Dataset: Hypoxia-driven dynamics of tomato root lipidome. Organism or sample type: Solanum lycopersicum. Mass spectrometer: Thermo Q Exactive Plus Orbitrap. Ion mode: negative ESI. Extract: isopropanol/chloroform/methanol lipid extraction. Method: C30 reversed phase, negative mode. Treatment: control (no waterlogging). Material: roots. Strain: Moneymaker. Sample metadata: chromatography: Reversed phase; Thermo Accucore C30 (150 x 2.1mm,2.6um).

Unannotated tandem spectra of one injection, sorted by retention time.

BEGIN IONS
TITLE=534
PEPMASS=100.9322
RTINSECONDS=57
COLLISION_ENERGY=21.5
99.9244 32
100.8948 1
100.9025 1
100.9246 41
100.9322 100
100.9587 1
101.0229 1
END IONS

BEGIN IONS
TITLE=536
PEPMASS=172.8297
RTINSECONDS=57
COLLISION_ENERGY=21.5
57.0331 6
59.0123 2
69.0332 1
71.0123 3
89.0229 2
99.0073 3
104.9525 11
111.0802 2
112.9867 4
128.8801 2
129.8782 2
142.9975 6
155.0702 2
172.8299 100
END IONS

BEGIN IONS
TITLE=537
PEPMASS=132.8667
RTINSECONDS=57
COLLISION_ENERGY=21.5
100.9322 7
115.9194 100
116.9196 3
132.8666 52
END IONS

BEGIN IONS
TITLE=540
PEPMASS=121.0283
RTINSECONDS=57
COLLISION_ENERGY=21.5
61.9868 4
70.0509 3
121.0282 100
END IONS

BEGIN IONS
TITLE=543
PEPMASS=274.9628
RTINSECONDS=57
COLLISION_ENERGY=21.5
104.9525 2
137.0232 2
139.0063 3
139.1117 2
150.0007 4
163.0325 20
183.1013 4
195.0050 100
195.0581 6
201.1126 16
211.0000 8
238.9091 4
274.9627 83
END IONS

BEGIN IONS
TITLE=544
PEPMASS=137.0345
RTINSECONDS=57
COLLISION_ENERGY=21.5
93.0331 100
END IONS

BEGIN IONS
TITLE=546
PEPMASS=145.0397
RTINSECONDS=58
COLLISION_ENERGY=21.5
83.0488 2
99.9243 2
100.9129 3
100.9322 18
101.0594 6
101.9327 2
115.9194 42
116.9194 3
116.9273 2
145.0396 100
END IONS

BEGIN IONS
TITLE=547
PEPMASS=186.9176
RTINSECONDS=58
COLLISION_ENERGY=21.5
59.0123 4
71.0124 4
71.0492 4
87.0073 9
102.9554 37
125.0959 100
129.0545 15
140.8858 5
142.8639 17
143.0490 57
143.0701 3
143.1063 6
169.0861 7
186.9142 7
END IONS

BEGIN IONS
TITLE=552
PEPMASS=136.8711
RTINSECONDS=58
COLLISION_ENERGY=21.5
93.0331 100
136.8716 8
END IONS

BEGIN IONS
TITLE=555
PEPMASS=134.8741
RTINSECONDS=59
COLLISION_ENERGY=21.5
99.9243 100
117.9172 95
END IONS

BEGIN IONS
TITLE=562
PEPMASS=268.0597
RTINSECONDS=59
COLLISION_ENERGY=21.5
61.9869 32
92.9266 19
112.0028 37
112.9385 45
134.0059 20
139.9068 20
156.9286 100
172.0243 27
172.0600 34
183.8973 20
200.9192 22
224.1365 20
232.0821 72
268.0591 100
END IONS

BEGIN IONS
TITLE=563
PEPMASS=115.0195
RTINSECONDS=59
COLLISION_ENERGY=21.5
68.9943 9
71.0122 2
71.0488 13
71.0549 2
97.0281 2
97.9298 6
99.9243 76
115.0195 100
END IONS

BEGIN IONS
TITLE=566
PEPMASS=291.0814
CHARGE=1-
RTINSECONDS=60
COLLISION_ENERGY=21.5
70.0604 3
149.0600 5
163.0326 100
219.0958 13
247.0911 9
247.1317 6
273.1106 5
291.0816 16
END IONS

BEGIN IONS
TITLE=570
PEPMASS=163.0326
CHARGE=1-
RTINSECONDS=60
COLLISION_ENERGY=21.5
57.9744 1
94.9235 1
118.9912 1
119.0491 1
131.0600 1
163.0324 100
END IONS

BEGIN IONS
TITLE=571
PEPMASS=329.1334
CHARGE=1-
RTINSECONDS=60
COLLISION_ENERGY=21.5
163.0325 100
329.1333 4
END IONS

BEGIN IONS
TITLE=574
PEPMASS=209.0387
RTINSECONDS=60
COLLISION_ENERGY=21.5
137.0233 4
146.0475 2
149.0232 3
163.0199 6
178.0197 11
179.0276 100
180.0312 3
209.0385 77
END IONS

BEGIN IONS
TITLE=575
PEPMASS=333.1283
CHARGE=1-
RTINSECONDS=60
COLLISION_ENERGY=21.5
112.9842 2
147.0553 5
162.0242 2
163.0325 30
185.0634 1
271.1456 1
287.1227 2
299.1393 1
305.1331 10
333.1281 100
END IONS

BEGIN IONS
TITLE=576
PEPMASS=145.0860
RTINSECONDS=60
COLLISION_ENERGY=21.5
59.0123 5
83.0487 5
99.0801 69
99.9242 5
100.9129 16
100.9322 39
101.0594 18
101.9321 5
115.0750 2
115.9194 76
116.9192 9
116.9271 4
127.0751 3
145.0858 100
END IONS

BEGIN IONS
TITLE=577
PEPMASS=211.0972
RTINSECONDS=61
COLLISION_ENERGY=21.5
131.0602 11
167.1068 100
168.1101 2
181.0230 7
193.0861 3
211.0970 42
END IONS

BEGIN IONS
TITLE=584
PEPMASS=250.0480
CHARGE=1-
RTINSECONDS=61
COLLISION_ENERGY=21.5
57.9742 5
112.9844 2
142.9963 1
162.0247 6
163.0329 1
164.0359 1
174.1029 1
179.9941 1
204.1235 2
207.0054 1
222.0051 1
250.0479 100
END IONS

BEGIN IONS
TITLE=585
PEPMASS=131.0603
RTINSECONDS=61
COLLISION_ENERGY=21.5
59.0123 1
85.0644 11
87.0437 2
99.9243 3
100.9322 3
113.0598 1
113.9249 3
115.9194 8
131.0605 100
END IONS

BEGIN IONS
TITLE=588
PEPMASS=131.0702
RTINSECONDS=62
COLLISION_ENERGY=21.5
59.0124 10
85.0644 63
87.0437 9
99.9244 16
100.9322 14
113.0597 3
113.9249 18
115.9194 42
116.9198 4
131.0702 100
END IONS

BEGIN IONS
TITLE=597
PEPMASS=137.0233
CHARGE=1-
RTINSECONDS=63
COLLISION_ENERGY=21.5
93.0331 46
94.0365 1
108.0203 6
137.0233 100
END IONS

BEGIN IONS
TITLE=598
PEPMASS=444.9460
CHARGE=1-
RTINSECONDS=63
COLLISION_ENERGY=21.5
112.9843 2
118.9929 1
149.0598 1
163.0326 7
306.2153 1
399.0362 1
444.9459 100
END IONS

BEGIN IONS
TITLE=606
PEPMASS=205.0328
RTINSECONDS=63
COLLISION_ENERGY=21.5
59.0123 2
75.0073 2
114.9377 3
116.9375 9
131.0127 3
142.9238 8
159.0078 77
159.0271 100
160.8893 5
160.9345 4
161.0229 3
161.0967 3
162.0249 8
177.0484 54
END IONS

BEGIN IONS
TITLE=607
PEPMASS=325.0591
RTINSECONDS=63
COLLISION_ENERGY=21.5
70.1011 3
145.0287 4
162.0247 26
163.0324 19
171.1015 3
209.1178 4
211.0968 2
211.1338 2
253.0812 3
281.1762 3
289.1818 6
307.1912 12
307.2198 5
325.0591 100
END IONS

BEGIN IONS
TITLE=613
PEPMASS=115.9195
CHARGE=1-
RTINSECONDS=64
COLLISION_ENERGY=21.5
69.7398 3
99.9243 11
115.9194 100
END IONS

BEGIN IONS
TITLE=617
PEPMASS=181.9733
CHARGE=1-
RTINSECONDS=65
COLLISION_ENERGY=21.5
70.0855 3
112.9845 2
122.0056 3
134.0058 25
137.8725 2
138.8687 12
139.1118 5
150.0008 92
151.0048 2
181.9732 100
END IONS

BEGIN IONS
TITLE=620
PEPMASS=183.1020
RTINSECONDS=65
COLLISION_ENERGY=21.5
85.0646 2
97.0646 2
111.0801 3
112.9843 6
123.0802 2
135.0092 2
138.8687 10
139.0759 2
139.1117 100
140.1155 3
150.0009 3
151.0043 7
151.9963 3
183.1019 46
END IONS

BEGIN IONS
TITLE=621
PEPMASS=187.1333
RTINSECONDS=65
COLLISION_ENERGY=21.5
57.9747 5
59.0123 4
87.0438 2
115.0752 3
125.0959 35
129.0549 3
129.0909 5
141.1274 2
143.0492 14
143.1067 8
156.0556 8
169.0862 7
169.1225 6
187.1332 100
END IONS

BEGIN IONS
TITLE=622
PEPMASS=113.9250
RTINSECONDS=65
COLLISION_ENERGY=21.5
68.9943 28
69.9976 25
97.9299 12
113.9249 100
END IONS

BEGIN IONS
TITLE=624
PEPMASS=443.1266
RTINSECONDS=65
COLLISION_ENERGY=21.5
68.9943 9
112.9843 100
163.0325 17
165.9781 5
305.2124 18
323.2237 3
379.2492 7
397.0381 4
END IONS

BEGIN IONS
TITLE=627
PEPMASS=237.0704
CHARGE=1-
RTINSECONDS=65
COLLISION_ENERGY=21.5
71.0504 3
96.9590 2
131.0602 10
178.0197 6
179.0276 88
193.1225 3
195.0227 22
219.1021 2
237.0703 100
END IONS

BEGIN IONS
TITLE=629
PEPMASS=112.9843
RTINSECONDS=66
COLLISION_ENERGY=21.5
68.9943 100
112.9843 10
END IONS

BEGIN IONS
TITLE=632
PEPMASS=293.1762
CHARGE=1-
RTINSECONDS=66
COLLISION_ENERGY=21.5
71.0124 8
220.1465 9
221.1543 65
236.1052 100
293.1721 54
END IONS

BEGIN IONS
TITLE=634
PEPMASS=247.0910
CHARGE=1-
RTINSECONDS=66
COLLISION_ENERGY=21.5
147.0554 14
159.0555 2
162.0247 20
163.0326 84
185.1079 3
219.0627 6
219.0957 41
232.9153 4
247.0913 100
END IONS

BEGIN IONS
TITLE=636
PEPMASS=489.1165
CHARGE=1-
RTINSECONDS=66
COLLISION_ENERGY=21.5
68.9942 3
100.9322 23
112.9842 20
115.9194 44
158.9745 100
163.0325 24
165.9783 3
END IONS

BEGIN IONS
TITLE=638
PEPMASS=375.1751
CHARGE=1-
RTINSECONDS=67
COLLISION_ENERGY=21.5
69.9287 1
69.9329 1
112.9840 1
162.0245 2
163.0325 32
202.9568 1
203.9648 1
220.9679 1
221.0815 1
235.9549 1
347.0146 2
357.1642 1
375.1750 100
END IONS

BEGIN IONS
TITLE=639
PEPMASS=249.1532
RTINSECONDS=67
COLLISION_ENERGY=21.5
57.9742 1
79.9566 1
112.9843 2
154.9728 1
162.0250 1
163.0326 2
165.0281 2
205.1236 1
205.1588 1
221.0922 1
249.1526 100
END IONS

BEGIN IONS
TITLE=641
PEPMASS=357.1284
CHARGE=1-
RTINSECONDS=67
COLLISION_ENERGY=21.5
129.0908 5
143.0703 4
162.0250 3
163.0325 96
165.0282 3
209.0386 2
217.0436 2
227.1285 100
229.1441 10
292.9832 3
293.1661 85
313.2386 2
357.1278 25
END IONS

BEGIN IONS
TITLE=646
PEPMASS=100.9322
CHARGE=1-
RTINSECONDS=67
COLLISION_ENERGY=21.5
99.9244 24
100.8970 1
100.9031 1
100.9246 25
100.9321 100
100.9648 1
101.0594 1
END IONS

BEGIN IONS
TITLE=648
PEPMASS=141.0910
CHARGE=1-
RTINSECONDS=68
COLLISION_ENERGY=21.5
99.0801 7
123.0803 1
141.0910 100
END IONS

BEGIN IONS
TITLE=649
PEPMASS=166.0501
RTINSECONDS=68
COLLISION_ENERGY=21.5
57.9745 10
134.0057 17
166.0497 100
END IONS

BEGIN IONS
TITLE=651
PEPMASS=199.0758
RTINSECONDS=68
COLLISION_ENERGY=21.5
93.0331 14
110.9416 100
154.9318 17
155.1068 3
199.0760 33
END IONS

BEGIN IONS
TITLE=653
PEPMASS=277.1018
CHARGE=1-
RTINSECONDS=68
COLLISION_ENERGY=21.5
163.0325 33
205.1592 7
213.9834 3
233.1117 100
233.1525 15
277.1020 25
END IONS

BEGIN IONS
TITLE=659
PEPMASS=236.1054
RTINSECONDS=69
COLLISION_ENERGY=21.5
179.0275 1
192.1153 2
218.0946 1
236.1052 100
END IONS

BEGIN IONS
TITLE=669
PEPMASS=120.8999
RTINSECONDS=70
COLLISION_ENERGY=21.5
70.0042 100
120.8999 65
END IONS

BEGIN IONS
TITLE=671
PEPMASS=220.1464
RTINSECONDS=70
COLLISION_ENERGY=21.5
69.0331 1
71.0487 1
121.0281 1
134.0362 1
149.0960 1
177.0914 1
177.1273 1
220.1465 100
END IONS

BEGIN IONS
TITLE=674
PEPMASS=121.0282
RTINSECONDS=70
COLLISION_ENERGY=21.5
53.0154 1
93.0333 1
121.0282 100
END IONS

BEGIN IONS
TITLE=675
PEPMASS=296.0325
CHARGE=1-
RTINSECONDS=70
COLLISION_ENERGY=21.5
209.0814 1
223.1605 1
224.1632 1
238.1107 1
239.1132 1
249.1495 3
252.1683 1
264.0598 1
266.1525 1
296.0322 100
END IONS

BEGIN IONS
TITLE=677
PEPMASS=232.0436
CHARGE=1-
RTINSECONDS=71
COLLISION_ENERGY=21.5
168.0812 1
232.0435 100
END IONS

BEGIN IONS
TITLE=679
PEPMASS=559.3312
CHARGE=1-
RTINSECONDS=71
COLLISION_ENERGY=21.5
163.0326 6
265.1480 100
END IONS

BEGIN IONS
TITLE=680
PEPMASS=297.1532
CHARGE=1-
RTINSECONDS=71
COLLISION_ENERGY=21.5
183.0132 1
297.1529 100
END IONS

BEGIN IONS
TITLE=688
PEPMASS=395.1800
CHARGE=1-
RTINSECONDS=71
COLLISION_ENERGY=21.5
162.0248 2
163.0326 100
265.1479 3
END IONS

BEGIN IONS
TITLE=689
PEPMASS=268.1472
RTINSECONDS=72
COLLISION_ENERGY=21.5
59.0124 4
60.0154 1
98.9540 1
101.0594 2
102.0623 1
141.0909 7
142.0944 7
211.0907 1
223.1696 1
224.1734 14
268.1464 100
END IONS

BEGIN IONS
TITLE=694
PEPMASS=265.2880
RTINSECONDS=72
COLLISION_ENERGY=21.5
96.9584 100
END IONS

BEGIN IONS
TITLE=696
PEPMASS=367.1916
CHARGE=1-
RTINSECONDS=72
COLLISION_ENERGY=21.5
116.9271 1
163.0325 1
177.0907 3
182.8858 1
367.1914 100
END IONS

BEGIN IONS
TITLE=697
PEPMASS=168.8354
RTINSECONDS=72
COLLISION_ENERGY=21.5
71.0486 1
97.0646 1
125.0596 1
125.0959 12
168.8353 100
END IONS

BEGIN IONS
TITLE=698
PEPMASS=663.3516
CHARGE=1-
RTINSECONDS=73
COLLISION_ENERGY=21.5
265.1479 100
END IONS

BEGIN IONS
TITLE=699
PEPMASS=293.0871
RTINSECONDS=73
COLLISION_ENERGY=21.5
71.0124 8
220.1466 9
221.1543 65
236.1051 100
293.0874 9
END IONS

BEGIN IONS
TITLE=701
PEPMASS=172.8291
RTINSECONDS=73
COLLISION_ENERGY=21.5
57.0331 2
59.0123 5
71.0125 1
99.0073 1
99.9244 1
111.0801 4
115.9193 1
116.9269 1
127.1116 4
129.0910 1
155.0699 1
155.1066 1
172.8299 100
END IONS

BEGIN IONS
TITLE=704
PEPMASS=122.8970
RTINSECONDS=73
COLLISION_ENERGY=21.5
50.0037 41
73.0876 41
78.9011 37
95.0126 56
122.8969 100
END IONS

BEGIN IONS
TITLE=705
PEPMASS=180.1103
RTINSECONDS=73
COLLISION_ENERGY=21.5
100.9322 1
115.9196 1
136.8710 11
136.9824 2
147.0512 1
180.1103 100
END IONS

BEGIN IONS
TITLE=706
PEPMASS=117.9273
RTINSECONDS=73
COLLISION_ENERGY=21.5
99.9244 43
100.9245 9
101.9228 3
101.9281 1
117.9274 100
END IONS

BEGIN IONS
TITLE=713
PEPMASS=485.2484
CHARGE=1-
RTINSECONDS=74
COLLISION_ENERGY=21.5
53.9176 6
112.9845 2
147.0551 2
163.0326 73
303.1967 2
321.2077 3
337.1841 3
451.2617 2
467.2369 12
485.2480 100
END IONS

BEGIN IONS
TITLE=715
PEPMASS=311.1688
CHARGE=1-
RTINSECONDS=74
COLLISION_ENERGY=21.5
68.9710 5
68.9752 1
139.1115 1
171.1017 3
183.0126 1
201.1132 1
211.1331 1
223.2062 1
249.1853 1
267.1964 3
269.2130 1
293.1788 1
293.2124 7
311.1688 100
END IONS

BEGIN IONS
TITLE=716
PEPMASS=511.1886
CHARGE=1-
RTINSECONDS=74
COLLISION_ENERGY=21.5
68.9942 10
112.9843 100
163.0325 4
END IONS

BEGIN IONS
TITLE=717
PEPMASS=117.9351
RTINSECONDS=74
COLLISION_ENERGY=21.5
99.9244 100
100.9245 23
101.9227 10
END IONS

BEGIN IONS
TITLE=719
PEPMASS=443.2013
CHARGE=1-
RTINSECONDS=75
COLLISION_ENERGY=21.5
68.8983 24
68.9026 82
68.9942 6
112.9842 34
163.0325 100
165.0286 6
296.0323 23
297.0359 7
305.2120 40
306.0702 7
323.2224 7
353.9671 8
379.2488 8
397.1962 10
END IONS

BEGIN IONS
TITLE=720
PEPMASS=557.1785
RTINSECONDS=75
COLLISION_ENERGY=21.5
100.9322 18
112.9843 2
115.9193 50
158.9745 100
163.0327 13
END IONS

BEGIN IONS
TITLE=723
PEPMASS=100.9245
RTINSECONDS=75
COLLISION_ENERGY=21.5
71.0499 3
71.0546 2
83.9292 2
100.9246 100
END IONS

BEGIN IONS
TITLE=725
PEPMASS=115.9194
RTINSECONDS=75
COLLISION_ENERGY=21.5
99.9244 12
115.9194 100
END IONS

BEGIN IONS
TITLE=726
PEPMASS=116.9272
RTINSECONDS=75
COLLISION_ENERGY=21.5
71.0773 1
99.9243 10
100.9246 2
116.9271 100
END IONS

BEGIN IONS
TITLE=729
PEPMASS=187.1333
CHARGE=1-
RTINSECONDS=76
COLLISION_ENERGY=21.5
59.0124 4
99.9244 2
113.9249 2
116.9272 1
125.0958 13
141.1273 17
142.8639 2
142.8971 1
143.1065 1
143.8974 2
158.8924 3
159.8931 4
169.0854 2
187.1331 100
END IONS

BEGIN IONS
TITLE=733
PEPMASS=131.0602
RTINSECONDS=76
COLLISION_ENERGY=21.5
59.0124 2
85.0645 9
87.0436 8
89.9359 1
98.9377 3
99.8975 1
99.9244 18
113.9249 41
131.0604 100
END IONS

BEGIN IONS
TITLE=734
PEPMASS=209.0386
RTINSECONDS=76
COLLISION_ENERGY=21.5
146.0473 4
164.8945 6
176.8578 4
177.8583 2
178.0198 11
179.0276 100
179.1062 3
180.0305 3
194.0150 2
195.1020 5
209.0387 87
END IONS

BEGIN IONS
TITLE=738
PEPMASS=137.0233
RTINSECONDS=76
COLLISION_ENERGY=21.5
54.0236 2
62.0349 2
93.0331 62
108.0198 2
137.0233 100
END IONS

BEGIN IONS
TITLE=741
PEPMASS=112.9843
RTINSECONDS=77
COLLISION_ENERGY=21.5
68.9943 100
112.9843 9
END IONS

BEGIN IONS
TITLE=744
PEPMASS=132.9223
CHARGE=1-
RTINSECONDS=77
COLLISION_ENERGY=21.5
100.9322 9
115.9194 100
116.9197 4
132.9223 18
END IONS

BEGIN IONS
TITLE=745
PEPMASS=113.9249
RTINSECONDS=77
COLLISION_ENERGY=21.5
68.9943 22
69.9976 20
97.9299 12
113.9249 100
END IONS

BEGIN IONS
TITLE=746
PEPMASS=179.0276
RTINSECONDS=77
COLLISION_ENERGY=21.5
134.8740 46
146.0475 14
162.0248 8
179.0276 100
END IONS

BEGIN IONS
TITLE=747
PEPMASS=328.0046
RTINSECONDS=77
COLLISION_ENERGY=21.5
162.0247 5
165.9781 100
178.8639 2
328.0045 27
END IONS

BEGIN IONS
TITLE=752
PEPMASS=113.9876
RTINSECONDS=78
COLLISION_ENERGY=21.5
57.0330 3
68.9943 100
69.9976 90
88.9271 3
97.9298 60
108.0083 3
113.9877 19
END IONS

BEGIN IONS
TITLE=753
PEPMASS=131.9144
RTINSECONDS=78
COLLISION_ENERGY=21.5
99.9244 14
100.9322 5
115.9194 100
END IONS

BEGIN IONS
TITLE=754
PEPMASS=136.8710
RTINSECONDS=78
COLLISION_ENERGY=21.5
93.0331 100
108.0205 3
109.0283 3
END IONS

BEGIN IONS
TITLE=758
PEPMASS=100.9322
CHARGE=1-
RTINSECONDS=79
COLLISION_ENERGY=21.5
99.9244 28
100.8975 1
100.9246 36
100.9322 100
100.9632 1
END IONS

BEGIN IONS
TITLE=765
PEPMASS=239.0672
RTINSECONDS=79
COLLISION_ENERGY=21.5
101.0593 6
154.0625 17
167.1431 2
182.0574 3
195.1384 100
239.0672 27
END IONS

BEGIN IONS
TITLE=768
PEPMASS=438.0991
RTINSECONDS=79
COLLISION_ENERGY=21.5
99.9244 21
100.9321 23
112.9844 4
115.9194 46
116.9273 18
144.9222 70
145.9300 5
163.0326 9
171.9455 7
235.9973 3
332.1147 3
353.3172 3
358.0877 17
393.1011 100
END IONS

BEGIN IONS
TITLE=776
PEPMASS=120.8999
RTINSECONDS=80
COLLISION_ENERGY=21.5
73.0990 32
91.0964 33
120.8998 100
END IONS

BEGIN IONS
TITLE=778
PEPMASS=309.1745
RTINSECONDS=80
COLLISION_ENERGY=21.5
99.0074 3
137.0961 1
171.1017 2
179.1073 1
209.1193 1
209.1541 2
219.1751 1
265.1823 1
291.1966 5
309.1746 100
END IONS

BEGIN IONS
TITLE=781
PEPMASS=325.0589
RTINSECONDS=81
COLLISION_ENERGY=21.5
52.9894 1
70.0264 3
70.0307 3
98.0981 1
162.0247 23
163.0325 12
170.8321 1
178.8646 1
180.8615 2
235.1709 1
293.0872 1
307.1899 2
307.2197 5
325.0589 100
END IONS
